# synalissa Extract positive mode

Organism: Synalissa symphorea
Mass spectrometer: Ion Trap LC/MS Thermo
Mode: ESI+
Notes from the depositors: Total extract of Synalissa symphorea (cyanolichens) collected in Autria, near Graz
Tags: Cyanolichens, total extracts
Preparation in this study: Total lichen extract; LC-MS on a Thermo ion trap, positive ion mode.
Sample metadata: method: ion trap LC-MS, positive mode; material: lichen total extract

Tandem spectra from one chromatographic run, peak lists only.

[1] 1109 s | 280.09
149.10:6 164.94:5 179.00:11 181.83:3 195.97:3 198.10:5 245.03:49 262.40:6 263.10:100

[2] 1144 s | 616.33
352.70:21 458.81:6 598.60:22 599.25:100 616.34:6

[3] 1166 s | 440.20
350.27:34 423.01:10 440.37:100

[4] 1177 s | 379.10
104.85:5 132.15:6 132.88:29 140.45:14 150.99:3 176.89:18 181.82:3 183.54:3 220.80:36 225.89:6 226.96:4 228.89:13 230.67:9 238.94:100 272.83:39 335.14:13

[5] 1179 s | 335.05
132.88:17 150.90:4 176.87:11 194.35:3 194.97:100 228.87:9 272.78:4

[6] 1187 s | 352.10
181.86:78 334.89:87 352.09:100

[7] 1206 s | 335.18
132.83:22 140.80:4 150.95:4 176.85:13 194.19:5 194.99:100 228.81:13 273.05:4

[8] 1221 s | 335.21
132.98:13 140.19:3 176.69:10 194.94:100 228.87:9 273.05:3 279.95:4

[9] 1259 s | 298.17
138.67:4 150.95:4 164.91:5 170.02:4 179.01:7 184.94:5 192.99:4 206.96:6 245.07:16 263.08:59 280.12:100 281.14:25

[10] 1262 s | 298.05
120.94:5 143.07:5 156.58:9 164.71:13 168.37:5 170.14:5 184.56:10 197.09:5 207.00:10 211.04:5 224.08:5 234.78:11 245.07:35 262.42:17 263.12:100 279.35:10 280.11:90 281.05:79

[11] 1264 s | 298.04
110.91:4 138.79:7 150.80:3 152.89:4 164.85:8 167.10:9 168.79:7 179.01:4 184.96:3 199.04:3 237.83:3 244.43:5 245.15:33 263.08:58 279.39:5 280.14:100 281.06:30 298.06:5

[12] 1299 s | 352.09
122.48:7 192.86:6 220.24:12 240.95:7 251.15:10 252.11:7 261.22:24 266.72:6 274.29:8 288.08:9 293.04:36 316.30:14 333.86:11 334.99:100 336.25:18 342.77:33 350.10:9 352.18:5

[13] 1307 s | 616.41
228.79:3 272.20:4 308.79:3 440.99:3 459.28:4 598.26:12 599.23:100 616.46:17

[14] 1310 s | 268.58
82.95:8 94.75:9 142.48:7 153.09:6 157.01:12 172.02:26 189.84:10 196.97:20 214.92:43 226.98:12 233.01:6 239.28:23 250.26:15 251.12:100 266.90:9

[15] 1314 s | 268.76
95.07:10 96.77:5 108.54:7 112.73:11 121.16:5 157.09:7 177.27:4 180.77:23 185.09:20 214.05:22 223.10:8 226.31:14 232.99:40 239.45:8 249.91:9 251.03:100 257.72:10 264.99:9

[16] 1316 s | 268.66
109.00:8 147.08:11 155.72:13 159.19:11 164.98:12 190.95:6 193.91:13 203.13:23 204.69:17 209.34:14 215.02:23 217.39:12 225.70:9 232.95:29 250.10:100 251.04:58 265.02:10 266.58:7

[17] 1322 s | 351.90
158.31:6 164.68:10 187.79:8 192.25:14 192.97:55 193.91:11 194.69:4 201.01:4 204.16:20 205.56:52 210.02:13 220.84:9 226.03:7 232.36:5 233.84:10 238.95:5 278.17:4 334.97:100

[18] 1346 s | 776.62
301.06:12 308.99:3 353.03:8 513.17:4 759.30:100 776.49:5

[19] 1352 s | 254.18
95.15:5 100.34:4 121.10:4 123.01:4 128.15:4 134.97:6 136.97:7 138.82:5 149.06:11 152.65:4 156.09:5 162.93:8 170.01:5 197.86:4 218.45:4 219.09:74 236.38:6 237.04:100

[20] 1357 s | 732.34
257.05:20 353.16:17 408.88:64 465.02:52 513.15:8 537.84:29 603.81:8 627.30:6 642.18:31 671.36:28 677.03:20 715.25:100 732.57:63

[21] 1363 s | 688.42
264.93:5 300.84:39 309.24:18 345.18:5 394.02:5 502.99:4 521.23:4 583.22:6 631.20:10 653.25:4 671.37:100 688.42:8

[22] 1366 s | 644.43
214.70:3 220.94:5 300.98:3 309.18:7 388.97:3 458.99:4 583.51:4 627.23:100 644.47:16

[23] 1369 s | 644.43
301.04:21 308.76:3 353.18:18 459.17:6 474.62:4 547.90:6 579.60:20 627.04:100 644.40:22

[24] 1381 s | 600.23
300.97:25 546.31:6 583.39:100

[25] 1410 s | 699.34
268.82:5 308.09:6 374.76:7 428.53:4 429.24:9 452.94:2 479.83:9 607.46:5 623.16:3 628.56:6 630.99:3 681.04:62 699.55:100

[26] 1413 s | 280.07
128.06:4 160.96:5 164.98:9 166.30:22 167.11:17 168.03:6 176.79:3 183.96:6 189.27:4 207.17:4 224.13:5 245.12:50 263.03:100

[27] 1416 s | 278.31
151.15:7 166.07:100 167.13:4 206.47:4 278.14:44

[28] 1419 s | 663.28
495.09:4 516.17:8 551.22:58 607.25:100 626.08:3 663.55:90

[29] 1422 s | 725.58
273.16:5 299.07:2 364.51:2 398.55:3 400.28:2 438.19:7 439.46:1 440.11:3 518.92:5 584.26:4 585.29:2 653.06:1 666.33:9 668.52:2 683.45:10 686.47:3 725.51:100

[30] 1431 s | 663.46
495.06:5 551.18:23 607.30:100 614.33:3 663.55:31

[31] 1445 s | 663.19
551.09:27 607.26:99 617.77:3 663.55:100

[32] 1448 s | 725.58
186.90:1 305.33:2 329.30:2 381.97:2 400.06:1 401.02:1 410.62:2 436.80:4 463.45:3 549.40:5 567.50:2 569.26:3 607.23:3 680.72:2 707.42:10 725.47:100

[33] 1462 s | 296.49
128.14:5 164.73:3 167.95:8 181.23:3 184.09:8 185.89:6 195.02:4 243.34:7 250.07:5 260.94:12 277.72:5 278.35:22 279.00:100 296.72:26

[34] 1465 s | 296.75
96.88:6 123.04:6 134.68:3 136.66:8 169.07:8 172.03:5 226.81:4 243.17:16 251.32:5 251.98:8 260.88:14 267.25:3 279.02:100 280.18:7

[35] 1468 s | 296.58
142.19:10 161.04:4 166.99:9 169.96:5 179.11:4 183.87:8 196.04:3 200.02:7 232.85:3 261.20:21 261.84:3 278.96:100 280.02:5 296.28:18

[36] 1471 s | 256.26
73.99:7 83.15:2 88.14:26 92.61:2 101.22:2 102.11:17 115.93:15 121.01:4 125.05:3 138.90:2 144.05:4 158.23:2 172.13:4 197.99:4 221.15:2 226.14:4 240.08:4 256.24:100

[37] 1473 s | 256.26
88.07:13 99.07:3 99.92:2 102.06:15 116.05:6 125.51:1 130.21:3 142.53:2 148.27:2 149.15:2 156.42:2 158.05:2 166.54:1 170.37:2 186.15:3 239.20:1 254.23:4 256.23:100

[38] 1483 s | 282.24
107.19:4 124.94:4 128.06:4 135.09:11 138.87:7 148.98:4 152.77:3 163.04:4 169.98:4 183.88:6 191.03:6 247.09:67 265.06:100

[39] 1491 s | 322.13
134.37:12 152.04:5 155.69:96 160.30:52 187.80:33 196.11:48 197.14:11 208.07:10 209.59:18 237.16:100 260.70:30 263.78:11 275.23:21 287.82:49 303.21:54 304.19:13 304.92:4 322.21:100

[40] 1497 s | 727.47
347.15:4 403.34:1 433.96:2 447.07:3 453.13:4 529.33:1 579.04:1 599.56:1 691.55:2 699.34:1 709.57:2 727.52:100

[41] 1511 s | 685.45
667.12:1 669.41:1 685.46:100

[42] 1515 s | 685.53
684.67:2 685.46:100

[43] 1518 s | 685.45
629.17:1 685.43:100

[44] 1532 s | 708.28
378.05:12 565.42:9 607.29:15 649.19:3 659.78:10 662.55:18 663.28:100

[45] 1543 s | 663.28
366.15:5 410.35:5 451.10:4 495.22:6 535.12:3 550.34:7 551.17:41 607.16:100 612.15:5 663.42:17
